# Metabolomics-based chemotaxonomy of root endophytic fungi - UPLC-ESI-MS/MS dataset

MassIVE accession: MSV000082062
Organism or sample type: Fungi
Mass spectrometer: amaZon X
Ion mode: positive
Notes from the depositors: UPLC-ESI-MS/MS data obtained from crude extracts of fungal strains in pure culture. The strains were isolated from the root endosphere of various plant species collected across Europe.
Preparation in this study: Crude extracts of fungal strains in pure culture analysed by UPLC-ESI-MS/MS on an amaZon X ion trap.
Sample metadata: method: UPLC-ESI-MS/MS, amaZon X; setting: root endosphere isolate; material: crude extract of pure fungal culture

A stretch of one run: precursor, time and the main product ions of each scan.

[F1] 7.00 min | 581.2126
316.1171 16 | 343.7726 15 | 344.9917 100 | 345.9188 22 | 384.9590 14 | 520.9932 16 | 536.8069 25 | 537.7726 17 | 538.9099 15 | 547.8658 15 | 548.9093 21 | 552.9232 25 | 562.2209 14 | 562.9930 23

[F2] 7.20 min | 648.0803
375.9610 4 | 436.8942 6 | 453.9572 24 | 454.9599 8 | 456.8162 5 | 466.9787 100 | 468.0059 31 | 468.9517 5 | 543.0209 7 | 602.1279 25 | 603.1066 16 | 620.1237 5 | 629.1260 6 | 630.1296 18

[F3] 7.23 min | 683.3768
431.9467 2 | 487.8272 8 | 488.1013 3 | 488.9522 11 | 489.9470 100 | 490.9561 3 | 531.8770 2 | 565.2169 4 | 565.4269 6 | 565.8009 13 | 566.2095 5 | 566.7424 2 | 666.1040 3 | 667.2191 2

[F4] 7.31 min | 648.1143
192.9619 31 | 348.9180 29 | 453.9470 85 | 454.9226 83 | 466.8361 21 | 542.9783 28 | 590.3655 15 | 602.1506 100 | 603.2708 31 | 603.5593 23 | 629.4192 23 | 630.1938 78 | 631.0788 26 | 632.0848 27

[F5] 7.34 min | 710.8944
366.9567 100 | 367.7845 20 | 367.9976 19 | 475.7728 26 | 485.0218 30 | 513.9745 19 | 514.8538 49 | 515.1027 24 | 516.0042 68 | 516.9631 20 | 517.9446 31 | 557.1781 18 | 664.1327 27 | 692.1742 21

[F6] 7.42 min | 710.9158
295.1433 100 | 513.9178 31 | 514.9589 56 | 515.5146 23 | 515.8358 68 | 516.9052 50 | 517.8339 30 | 518.0101 26 | 596.1727 34 | 649.0218 28 | 665.1990 24 | 691.0688 80 | 692.0106 32 | 693.0292 28

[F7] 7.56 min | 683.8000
324.9280 4 | 447.8235 4 | 487.9160 5 | 488.8207 5 | 489.0237 4 | 489.9445 100 | 490.8841 29 | 510.3041 4 | 565.1515 7 | 565.4251 11 | 566.3014 5 | 664.0967 5 | 681.8380 68 | 682.1375 4

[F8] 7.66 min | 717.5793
277.8130 27 | 367.9055 100 | 368.9371 28 | 385.9183 36 | 386.8795 42 | 482.1040 28 | 482.9360 32 | 504.9762 29 | 539.1109 62 | 671.9417 29 | 698.1479 70 | 699.3140 86 | 700.3436 77 | 701.2852 45

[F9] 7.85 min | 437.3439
150.9283 12 | 168.9541 6 | 242.8969 5 | 279.9589 6 | 302.9727 100 | 303.9397 34 | 306.9110 9 | 352.9826 12 | 390.8966 6 | 392.8392 5 | 405.9911 8 | 407.8034 4 | 417.0839 8 | 419.1467 8

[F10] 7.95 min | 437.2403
161.0836 14 | 186.9268 10 | 211.9281 25 | 227.2096 19 | 233.9007 6 | 252.8346 11 | 256.9698 29 | 282.9857 5 | 302.9692 100 | 339.8345 17 | 349.0226 31 | 371.8670 20 | 393.7094 9 | 416.9556 60

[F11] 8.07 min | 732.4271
318.1258 100 | 319.1182 19 | 370.9490 7 | 463.9184 7 | 536.0837 7 | 537.0327 15 | 537.9897 8 | 619.7886 9 | 650.1490 8 | 713.0994 15 | 714.3251 12 | 714.9670 10 | 715.2819 7 | 716.1954 10

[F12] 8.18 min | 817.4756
377.0035 22 | 482.1329 78 | 483.1822 24 | 510.0885 84 | 536.1111 34 | 545.1456 18 | 590.1746 26 | 607.1191 19 | 608.2354 19 | 636.1618 21 | 782.2181 22 | 798.3300 27 | 799.3238 100 | 800.2319 48

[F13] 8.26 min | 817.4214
407.0159 34 | 534.9315 48 | 536.1243 31 | 580.1024 23 | 622.2285 27 | 729.0819 23 | 773.3439 24 | 780.1954 28 | 781.4263 26 | 782.3497 46 | 798.3158 37 | 799.3040 100 | 800.2263 60 | 801.6802 23

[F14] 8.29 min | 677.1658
464.9294 67 | 465.9279 34 | 481.1015 50 | 482.4594 41 | 483.1979 31 | 483.9949 54 | 505.9605 100 | 506.8623 32 | 518.9598 38 | 556.0981 34 | 559.9618 38 | 631.1044 63 | 657.2879 47 | 658.1840 32

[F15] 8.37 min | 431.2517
153.9594 14 | 220.9511 21 | 232.8537 23 | 245.9658 14 | 248.8900 50 | 257.9412 13 | 267.9902 12 | 299.8904 68 | 300.8030 17 | 311.9376 18 | 354.9001 100 | 355.8901 44 | 356.9450 17 | 398.9092 18

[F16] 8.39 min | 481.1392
177.0182 20 | 178.8957 25 | 221.9355 36 | 250.8347 19 | 299.8712 32 | 302.6781 27 | 328.1350 36 | 328.8366 32 | 340.2404 19 | 352.9821 24 | 355.1157 23 | 448.0576 31 | 463.1040 100 | 467.8666 25

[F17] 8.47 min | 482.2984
193.9333 10 | 225.9750 26 | 226.9751 4 | 300.1600 4 | 328.1619 8 | 432.0732 9 | 432.2458 3 | 433.1719 6 | 446.2575 3 | 450.1250 74 | 451.1314 22 | 463.0648 7 | 464.1761 100 | 465.1868 20

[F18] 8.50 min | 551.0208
284.9908 8 | 298.2780 9 | 299.1171 16 | 355.7911 12 | 356.7455 18 | 368.9445 12 | 370.9658 100 | 372.0255 29 | 372.9905 8 | 504.9906 9 | 506.9924 14 | 532.0530 16 | 532.2313 14 | 533.0063 18

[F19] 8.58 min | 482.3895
148.8995 21 | 193.9594 25 | 216.9706 19 | 288.9347 29 | 300.2599 27 | 351.2134 18 | 447.0598 23 | 450.1169 56 | 451.1416 33 | 463.0128 67 | 464.1988 100 | 464.9717 50 | 465.3435 29 | 466.0849 19

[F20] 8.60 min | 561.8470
347.0276 14 | 440.0546 22 | 477.7632 28 | 507.9585 15 | 509.1514 18 | 514.1526 15 | 525.0962 13 | 526.0913 43 | 527.0579 21 | 530.1062 18 | 542.1141 100 | 543.1366 36 | 544.1032 65 | 545.1216 50

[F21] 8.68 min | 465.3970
178.9947 44 | 256.9708 100 | 266.8683 28 | 271.0831 22 | 286.9592 38 | 334.8342 32 | 406.9284 59 | 418.0525 27 | 420.8953 21 | 422.2091 40 | 423.1468 81 | 446.0840 35 | 448.0544 30 | 448.3077 39

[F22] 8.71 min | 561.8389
295.1230 52 | 312.9315 25 | 323.0665 87 | 369.0278 25 | 394.9453 69 | 477.8970 21 | 520.9449 69 | 524.1278 50 | 526.1704 41 | 542.1157 100 | 543.0322 82 | 543.9057 33 | 544.0844 21 | 545.1365 30

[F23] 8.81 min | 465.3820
158.0219 40 | 192.9594 18 | 256.9276 18 | 264.9908 25 | 266.8653 18 | 285.9907 25 | 312.9910 27 | 350.9596 21 | 360.7409 44 | 390.8345 33 | 445.0534 48 | 446.8966 18 | 447.1334 100 | 448.0524 43

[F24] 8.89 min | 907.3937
449.0797 12 | 450.1246 3 | 463.0222 2 | 465.0626 100 | 466.0499 25 | 481.0965 12 | 547.0885 3 | 612.0233 3 | 701.2321 2 | 711.1411 2 | 728.1830 2 | 756.1168 2 | 824.8969 3 | 873.3284 2

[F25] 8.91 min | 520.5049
183.9359 62 | 184.9594 8 | 188.9591 7 | 272.1783 9 | 317.9282 6 | 341.0172 8 | 357.0220 11 | 436.8669 6 | 439.0001 7 | 476.0219 6 | 484.9932 11 | 502.1606 100 | 503.0130 15 | 503.1908 9

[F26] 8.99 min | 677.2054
318.0355 62 | 380.9378 60 | 464.8839 87 | 467.6704 53 | 481.0085 50 | 482.9412 77 | 483.8815 87 | 505.9161 83 | 573.9837 81 | 631.0623 100 | 632.1661 46 | 645.2125 46 | 649.0201 41 | 659.3102 64

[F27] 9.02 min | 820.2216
394.9330 17 | 569.0936 16 | 609.1981 17 | 638.2043 20 | 736.5598 18 | 737.3190 23 | 774.3193 26 | 784.2127 67 | 785.2920 50 | 800.4000 22 | 800.8848 19 | 801.2519 18 | 802.2954 100 | 803.2712 49

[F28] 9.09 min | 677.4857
282.9472 100 | 418.8635 21 | 464.8394 23 | 481.0968 35 | 481.6514 20 | 482.7780 36 | 506.0201 35 | 595.1235 37 | 597.8556 22 | 631.0917 45 | 643.7435 21 | 649.0678 20 | 659.0145 21 | 660.2101 21

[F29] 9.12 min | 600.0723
310.8425 27 | 473.9636 42 | 474.1458 34 | 517.1800 56 | 522.2406 28 | 524.0969 36 | 537.9286 53 | 556.1770 47 | 569.3232 40 | 581.2531 80 | 582.2465 100 | 583.0325 66 | 583.3426 33 | 584.1234 30

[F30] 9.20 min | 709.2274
232.9559 16 | 277.0897 11 | 283.7100 12 | 410.9630 12 | 515.1975 16 | 521.9915 11 | 587.4554 12 | 647.1991 12 | 663.3311 15 | 673.2305 16 | 674.1276 19 | 690.3341 13 | 691.2813 100 | 692.2497 42
